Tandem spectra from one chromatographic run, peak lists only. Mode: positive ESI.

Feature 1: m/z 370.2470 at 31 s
351.200:9 350.024:10 319.936:9 295.972:11 284.794:9 281.002:11 278.999:9 277.010:16 266.918:9 255.003:9 253.022:9 240.980:9 234.991:10 234.845:10 232.135:10 193.016:9 181.918:11 176.997:10 175.946:10 174.131:12 169.054:10 166.079:9 165.110:9 160.879:10 153.025:9 150.084:11 148.087:16 124.087:100

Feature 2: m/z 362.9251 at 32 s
347.093:30 321.050:27 313.195:33 279.042:33 272.066:38 263.062:29 245.961:27 201.015:27 191.043:33 185.006:27 183.008:25 182.032:53 152.114:25 148.057:26 147.003:26 146.056:41 145.047:97 143.002:24 127.039:76 120.070:28 115.040:26 111.048:26 98.032:25 97.028:100 96.043:32 91.039:26 86.033:25 85.029:70

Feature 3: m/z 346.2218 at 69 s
346.221:14 306.027:13 294.912:9 270.882:10 261.978:9 261.037:11 254.913:9 250.974:10 232.980:13 200.893:9 187.039:13 185.168:11 172.099:10 163.029:10 159.119:10 155.147:13 145.047:23 130.999:9 128.130:14 128.107:16 127.072:9 124.116:12 123.118:40 114.089:15 103.093:9 102.090:100 101.023:11 81.074:13

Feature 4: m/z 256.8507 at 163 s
202.108:31 201.923:6 196.971:5 193.137:8 184.170:8 171.117:5 162.089:6 153.116:5 146.054:30 145.049:50 129.107:4 128.106:12 123.117:31 121.105:9 108.097:5 107.089:5 105.081:6 103.096:5 102.092:100 101.047:5 101.025:11 99.043:21 96.088:5 95.104:5 95.083:12 84.081:15 81.074:5 79.054:7

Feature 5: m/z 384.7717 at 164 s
384.770:6 324.219:7 302.219:5 302.194:5 287.177:5 284.184:21 234.179:8 230.140:5 228.121:8 203.112:23 203.063:6 202.108:87 193.138:8 190.052:5 184.170:7 166.154:7 163.916:5 145.050:13 141.963:7 133.082:5 131.003:4 128.107:24 127.874:6 123.117:33 103.095:13 102.092:100 95.087:10 81.077:5

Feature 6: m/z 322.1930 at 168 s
305.273:10 303.206:8 302.202:13 284.184:12 281.902:9 260.114:100 250.873:8 228.121:8 216.135:8 204.059:7 203.055:52 202.109:14 193.137:14 190.933:8 159.027:7 149.019:10 145.052:18 128.109:9 123.116:49 115.081:9 111.086:9 103.095:26 102.091:50 99.045:9 95.084:12 84.083:9 82.075:8 81.069:11

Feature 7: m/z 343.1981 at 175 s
317.923:9 317.083:8 297.081:8 280.926:12 268.890:9 259.104:8 244.268:9 243.005:8 234.908:8 228.125:9 222.975:8 216.999:8 214.101:10 213.935:9 203.113:8 202.107:100 180.930:9 179.089:8 166.961:10 146.054:9 145.051:50 124.121:8 123.116:15 110.099:11 102.092:17 99.043:11 84.082:9 81.070:14

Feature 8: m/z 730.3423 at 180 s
653.375:10 616.223:8 573.240:8 564.795:8 540.913:8 540.321:8 535.577:9 457.157:10 432.214:8 390.209:9 358.183:8 346.124:11 310.173:8 288.153:10 270.149:13 247.112:9 245.029:8 217.082:15 201.125:23 190.793:9 189.086:9 175.074:19 173.129:100 147.111:21 136.078:9 129.099:8 96.109:10 86.097:21

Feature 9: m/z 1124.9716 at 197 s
1124.974:100 1116.469:18 1115.957:18 1075.984:20 1075.475:28 1067.975:23 1067.476:17 1066.980:48 1066.478:38 1027.501:21 1027.020:29 1026.998:21 1026.480:32 1018.496:21 1017.969:18 1017.494:17 869.418:18 829.441:20 802.447:15 629.326:19 540.263:55 500.283:16 439.221:16 310.176:68 292.172:17 286.151:19 147.116:28 129.104:17

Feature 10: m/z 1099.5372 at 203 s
1099.534:100 1096.537:28 1095.038:26 1075.346:26 1075.150:29 1075.041:26 1074.818:31 1074.629:26 1071.755:29 1070.280:29 1068.804:37 1067.304:25 1066.804:25 976.868:28 883.844:26 880.095:25 806.377:27 793.429:27 694.794:26 550.306:27 477.239:27 328.173:27 175.118:49 168.070:29 158.968:25 129.106:25 112.111:31 107.965:25

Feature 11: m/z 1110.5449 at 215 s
1087.853:4 1039.242:5 1039.011:5 1014.242:4 914.079:4 848.458:4 752.367:4 673.308:4 649.962:4 467.174:4 385.245:8 366.135:6 310.208:6 288.185:5 287.177:25 286.176:100 277.210:4 271.150:4 259.096:5 219.116:6 211.143:26 191.119:5 189.125:9 183.150:25 171.076:6 169.136:5 121.081:4 102.059:4

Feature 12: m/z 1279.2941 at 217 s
1279.302:100 1273.751:8 1273.325:10 1260.759:9 1258.995:8 1254.268:10 1184.279:8 1044.472:10 1043.476:9 1018.468:9 971.160:8 859.891:10 859.452:10 859.408:16 858.904:28 858.403:15 837.642:9 787.377:9 730.363:8 511.294:9 367.149:9 286.175:16 204.091:8 189.140:9 186.077:12 168.068:9 138.054:15 86.097:10

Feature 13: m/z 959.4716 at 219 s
930.407:5 858.396:14 730.357:6 716.517:5 680.823:6 640.816:6 602.821:5 587.006:5 586.331:5 385.241:8 288.184:9 287.221:5 287.178:24 286.175:100 284.159:8 244.088:5 243.107:6 242.153:7 215.137:8 211.146:25 201.124:10 189.123:16 183.149:33 171.112:6 143.119:5 141.074:5 102.056:5 86.095:6

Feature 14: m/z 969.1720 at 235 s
897.899:7 762.157:8 730.456:7 699.129:6 677.118:11 662.140:6 662.090:8 661.094:16 660.103:27 659.953:6 659.101:100 645.262:6 637.057:8 527.233:8 440.969:9 390.044:8 385.048:21 383.180:6 356.042:8 355.041:11 349.023:7 334.059:8 333.062:73 311.092:7 299.133:6 261.194:6 138.054:7 98.058:7

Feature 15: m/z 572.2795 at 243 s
570.340:7 500.896:7 495.881:7 490.808:6 446.056:6 416.993:6 364.248:8 352.243:7 346.954:6 331.961:8 322.915:7 304.902:10 291.027:7 279.937:7 264.168:9 229.145:15 222.067:8 211.131:6 202.108:12 189.122:8 184.073:100 183.118:6 179.079:7 173.022:12 163.014:7 119.083:12 104.106:13 59.951:6

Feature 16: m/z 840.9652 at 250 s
823.417:24 774.412:22 747.657:22 699.897:22 645.848:27 534.779:25 404.249:22 285.082:25 265.118:21 251.104:20 237.122:22 235.146:21 219.098:23 201.122:30 183.150:28 181.098:24 170.138:24 169.135:24 169.096:30 159.091:73 155.083:41 153.104:21 137.080:22 136.077:100 129.101:53 113.070:21 110.073:50 86.095:25

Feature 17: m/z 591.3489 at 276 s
505.946:3 474.217:3 304.899:3 279.192:20 278.190:100 259.953:3 253.753:3 250.889:3 234.137:8 233.133:26 205.115:3 204.101:4 198.117:3 193.121:3 191.090:5 178.988:3 172.099:3 164.918:3 160.028:3 155.084:3 151.108:3 149.055:3 132.894:3 129.068:4 128.036:3 117.068:6 91.053:5 85.087:4

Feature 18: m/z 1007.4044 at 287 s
677.412:31 601.265:29 584.810:48 473.234:36 411.230:29 366.139:60 344.195:41 340.163:41 324.229:36 268.166:30 242.149:33 229.120:37 226.119:77 217.133:38 211.148:64 205.091:45 204.088:81 201.123:33 198.122:50 197.129:36 183.151:49 169.130:29 168.064:73 138.057:89 136.077:57 120.081:100 115.088:46 101.074:33

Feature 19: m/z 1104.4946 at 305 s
791.464:20 776.461:22 663.379:20 454.249:20 440.265:21 420.740:22 410.244:22 399.224:22 323.167:25 318.142:22 283.139:28 261.126:31 226.119:100 216.103:27 211.146:41 204.085:27 196.107:20 186.078:25 183.149:62 171.113:25 168.066:26 157.134:27 136.078:37 129.102:46 120.083:51 115.085:23 110.070:22 101.073:30

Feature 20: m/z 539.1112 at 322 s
539.110:100 511.115:7 509.088:10 485.280:5 483.104:5 482.095:14 481.097:7 480.103:7 454.768:6 454.054:6 450.082:6 440.087:6 438.087:8 428.824:7 424.080:6 420.072:6 416.081:5 394.097:9 367.172:5 319.196:5 272.927:5 257.032:5 242.151:5 218.930:6 184.075:7 104.108:7 101.059:7 78.026:7

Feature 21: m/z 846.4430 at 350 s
437.192:24 433.248:2 432.235:3 417.215:4 416.215:11 415.212:52 295.122:3 282.142:6 281.138:28 151.078:2 147.066:7 136.082:8 135.081:35 133.065:3 129.056:6 120.089:9 119.086:100

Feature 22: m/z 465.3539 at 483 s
465.354:100 463.221:2 417.323:2 405.798:2 373.300:2 362.820:2 354.248:2 353.227:8 337.299:2 325.212:2 315.189:3 314.223:2 278.907:2 257.092:3 237.113:3 217.858:2 191.995:2 185.009:5 184.889:3 177.113:3 175.019:3 172.143:3 171.138:4 166.959:2 162.915:2 133.093:4 93.062:2 88.977:2

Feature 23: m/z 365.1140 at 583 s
365.114:100 347.181:10 275.241:12 261.191:11 247.172:9 231.206:9 219.182:8 216.109:8 201.101:11 197.084:10 193.086:10 189.173:10 185.145:10 185.050:9 184.894:22 183.087:9 181.156:8 177.088:10 158.106:10 133.111:9 133.074:8 119.086:8 114.143:14 109.106:10 98.070:10 94.876:10 90.976:11 89.062:9

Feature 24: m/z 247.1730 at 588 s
228.235:7 204.177:10 191.092:13 190.098:16 188.116:11 174.109:10 172.106:10 165.127:14 165.090:13 159.090:15 148.091:27 145.968:9 130.094:14 128.090:12 124.090:100 123.083:10 116.067:13 107.061:33

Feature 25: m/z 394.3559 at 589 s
394.356:100 355.260:1 324.271:1 323.267:4 322.260:7 282.231:1 250.161:1 170.103:1 135.102:2 134.100:22 133.093:1 106.067:1

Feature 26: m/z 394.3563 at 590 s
394.356:100 392.658:1 383.198:1 359.116:1 355.254:2 349.318:1 344.763:1 336.273:2 331.901:1 324.268:2 323.267:6 322.260:9 313.211:1 282.228:1 275.159:1 253.915:1 251.223:1 232.874:1 226.961:1 210.148:1 158.971:1 149.027:1 135.103:5 134.100:33 133.089:1 133.067:1 106.067:1 105.098:1

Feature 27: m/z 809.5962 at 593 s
526.333:13 512.939:11 489.460:14 484.718:13 466.373:14 406.877:12 385.278:12 359.078:14 337.030:12 320.221:12 313.202:12 261.176:20 260.969:11 234.174:12 233.185:33 229.140:15 206.913:11 204.147:21 203.134:21 200.135:12 186.120:14 176.137:11 175.139:22 173.124:15 156.016:11 148.945:11 117.093:30 87.046:100

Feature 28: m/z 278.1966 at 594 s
221.206:11 219.060:26 216.193:13 208.121:9 206.110:9 205.105:17 203.099:10 202.052:9 193.106:11 192.096:10 191.088:19 179.094:11 178.084:10 152.057:12 150.104:15 150.032:20 149.027:100 137.059:13 135.977:12 132.083:11 130.089:11 121.029:38 120.086:12 117.076:11 111.046:11 95.099:13 92.951:10 87.046:12

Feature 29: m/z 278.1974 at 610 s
233.141:15 219.058:19 212.156:11 206.110:12 205.109:20 202.061:10 201.049:29 196.120:11 178.081:23 172.095:10 167.048:13 167.009:10 151.144:9 150.028:16 149.028:100 148.111:14 141.075:10 137.103:10 132.994:12 130.092:11 129.077:11 126.136:11 121.029:11 117.070:9 115.058:12 105.071:15 101.064:14 91.056:16

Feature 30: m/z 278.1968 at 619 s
238.896:6 233.141:8 232.166:8 220.114:8 219.063:13 218.110:6 217.108:12 210.131:10 204.098:11 203.093:7 201.053:11 196.073:9 172.107:7 167.041:7 150.029:8 149.027:100 147.085:6 145.086:6 145.065:7 130.088:9 129.075:7 128.064:8 122.038:8 121.036:7 117.073:6 107.970:11 105.072:7 79.103:8

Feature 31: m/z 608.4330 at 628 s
608.436:100 600.063:7 564.461:6 481.246:7 385.192:6 375.024:6 373.240:6 348.788:6 345.000:6 343.238:6 331.233:13 329.220:6 318.080:7 277.223:9 241.202:8 233.193:7 209.193:8 203.131:6 193.123:7 184.898:7 158.965:9 148.998:7 135.116:8 125.103:8 109.102:6 107.967:7 93.077:12 87.040:6

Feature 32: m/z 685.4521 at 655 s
685.452:100 666.463:1 665.474:1 610.411:1 609.409:2 608.414:1 554.346:1 553.349:3 552.347:1 498.288:1 497.283:2 496.282:1 441.230:1 439.218:1 438.803:1 87.047:1

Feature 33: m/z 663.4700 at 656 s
663.472:9 661.458:3 609.417:4 608.406:19 607.405:28 553.346:5 552.345:24 551.341:54 497.283:8 496.280:44 495.277:100 440.713:3 440.214:11 439.212:43 423.271:3 384.151:2 383.147:10 327.082:3 308.125:2 291.246:2 251.060:2 248.242:2 193.125:3 158.972:4 153.075:3 133.108:2 127.111:3 89.060:3

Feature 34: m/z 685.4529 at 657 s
685.453:100 679.471:1 666.479:1 665.478:1 609.412:2 608.413:1 553.349:2 552.343:2 498.287:1 497.282:1 496.278:1 439.208:1

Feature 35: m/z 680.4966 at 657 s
678.510:3 677.427:3 665.471:3 664.476:18 663.557:3 663.471:35 610.411:3 609.411:10 608.409:25 607.407:76 553.346:5 552.347:36 551.341:86 542.464:2 497.288:9 496.357:4 496.283:23 495.401:3 495.383:3 495.278:100 481.268:3 440.219:7 439.216:27 383.151:4 374.258:3 363.179:3 343.230:2 117.095:2

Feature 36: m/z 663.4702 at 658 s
663.471:16 608.405:12 607.405:32 552.349:28 551.417:10 551.343:39 496.281:36 495.341:9 495.279:100 439.213:16 384.159:10 383.150:13 355.288:11 326.222:9 291.286:9 291.242:21 279.177:10 277.138:11 254.108:10 247.211:13 235.140:19 197.001:11 174.088:9 158.966:11 125.831:11 119.976:10 106.973:10 90.979:10

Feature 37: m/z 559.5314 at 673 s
559.533:100 557.499:2 557.439:3 556.351:2 536.887:3 531.512:2 515.325:3 486.460:2 434.715:4 422.035:3 409.176:4 395.019:3 365.118:6 361.344:2 340.981:2 331.164:3 313.225:2 280.968:2 280.212:2 251.136:5 241.842:2 240.090:2 236.063:3 219.089:2 218.116:3 186.054:3 151.027:3 148.983:3

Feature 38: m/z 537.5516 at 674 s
535.339:8 495.424:3 489.217:3 469.386:3 405.205:4 344.223:3 331.197:3 331.023:3 309.331:3 301.320:3 300.315:5 299.313:15 299.204:4 285.303:3 283.293:12 282.288:100 281.304:15 279.221:3 235.117:3 233.777:3 203.058:3 181.096:3 164.008:3 154.089:3 122.117:3 111.081:3 95.088:3 63.897:4

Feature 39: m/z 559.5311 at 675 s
559.531:100 513.359:2 474.450:2 473.399:2 430.343:3 425.238:2 398.827:3 385.003:2 377.122:2 352.421:2 321.208:3 297.109:2 294.941:4 269.249:2 254.112:2 253.014:3 221.059:3 216.928:2 212.101:2 209.078:2 202.901:2 202.059:3 165.168:2 158.978:3 137.060:2 123.046:4 109.066:2 90.977:2

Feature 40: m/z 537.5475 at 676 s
535.333:16 470.363:6 368.978:6 336.072:7 319.148:6 301.223:6 300.313:7 299.313:25 284.303:8 284.284:9 283.290:18 282.287:100 281.301:25 281.003:8 275.077:7 255.060:6 254.261:6 189.056:6 181.084:10 179.076:9 174.018:6 169.969:7 162.998:6 158.968:6 155.032:6 148.986:7 118.974:6 95.085:6

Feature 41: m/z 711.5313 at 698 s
709.596:8 684.479:11 680.455:9 663.215:9 647.971:7 645.651:8 645.545:16 645.461:8 644.542:63 643.619:10 643.542:100 643.375:7 640.413:7 553.364:7 515.697:8 499.321:11 495.282:9 406.452:8 335.175:8 324.138:10 306.097:9 299.147:11 269.124:9 249.135:9 190.065:10 184.988:8 129.168:9 90.978:11

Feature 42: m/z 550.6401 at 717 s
550.641:100 548.580:11 547.367:15 531.319:10 530.549:10 523.144:9 509.414:10 507.249:9 505.406:10 461.273:14 435.299:9 408.200:12 407.209:9 360.163:9 351.173:9 327.233:10 298.343:11 256.180:10 253.762:12 233.180:11 225.173:11 224.091:11 210.205:14 193.125:12 191.003:9 175.963:9 175.136:12 90.982:12

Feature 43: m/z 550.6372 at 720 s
550.637:100 548.467:5 548.341:7 494.285:5 493.216:5 476.262:4 435.286:5 434.987:4 416.036:5 345.208:4 343.231:4 343.161:5 327.201:5 317.210:6 313.204:5 313.148:4 311.303:5 299.355:4 299.201:4 299.060:5 298.350:8 291.165:4 281.178:5 251.136:4 247.008:6 159.089:6 134.045:5 109.065:6

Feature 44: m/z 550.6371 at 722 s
550.637:100 546.741:6 535.399:5 524.753:5 523.329:5 492.316:5 491.461:6 487.336:5 469.932:6 451.234:7 427.207:6 418.029:8 416.989:5 381.241:5 356.861:7 319.152:6 315.191:5 296.203:6 292.217:6 223.098:6 216.099:7 171.063:6 151.118:5 149.121:7 139.027:6 132.991:7 123.082:6 111.054:7

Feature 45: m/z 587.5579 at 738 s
587.557:100 585.595:6 585.456:5 584.860:7 581.897:7 571.576:6 563.813:5 554.549:5 542.393:5 497.463:5 494.320:7 457.250:4 443.824:6 440.222:9 433.702:6 393.213:6 391.198:5 363.216:5 344.222:9 315.198:5 307.188:6 294.948:7 285.080:7 263.256:6 243.139:7 217.081:7 205.085:6 131.038:8

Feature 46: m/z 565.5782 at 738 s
563.383:10 563.323:10 562.373:8 562.327:14 533.349:13 463.297:8 423.214:12 365.113:8 363.239:9 330.256:8 327.338:27 315.321:9 311.314:24 310.314:100 309.334:31 308.776:12 299.306:15 284.302:8 283.283:31 282.284:52 281.299:16 268.780:10 239.997:10 195.098:11 193.085:9 179.963:10 158.971:9 134.985:10

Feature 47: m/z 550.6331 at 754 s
550.633:100 549.115:5 548.794:5 548.509:9 547.676:8 547.333:5 522.357:7 517.241:8 493.248:6 423.236:8 413.280:7 399.663:6 347.166:5 345.165:7 305.169:7 303.103:7 298.352:12 296.255:7 294.145:7 243.116:7 167.112:9 136.128:13 89.057:9

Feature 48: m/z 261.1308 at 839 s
261.130:100 259.208:6 259.116:6 223.084:7 221.114:7 217.107:6 213.014:6 206.121:7 206.113:8 204.072:6 199.142:10 190.102:6 188.090:6 182.090:6 176.154:8 165.094:6 164.105:9 161.096:13 148.088:8 147.079:11 146.073:8 140.048:6 135.078:7 132.057:7 121.065:8 117.075:8 115.965:7 110.030:7

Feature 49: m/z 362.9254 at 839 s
361.226:19 361.145:28 360.257:20 360.117:19 347.161:17 347.095:30 343.059:22 320.158:18 319.125:20 304.149:20 303.139:17 302.163:19 290.183:24 264.142:18 245.072:24 226.955:35 217.054:18 213.008:21 193.010:23 192.916:19 192.083:27 184.892:20 161.017:19 158.993:21 158.966:100 109.104:23 107.967:21 90.976:75

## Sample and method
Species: Homo sapiens
Instrument: maXis
Method: RPLC positive mode, maXis impact HD
Material: breast milk
Study: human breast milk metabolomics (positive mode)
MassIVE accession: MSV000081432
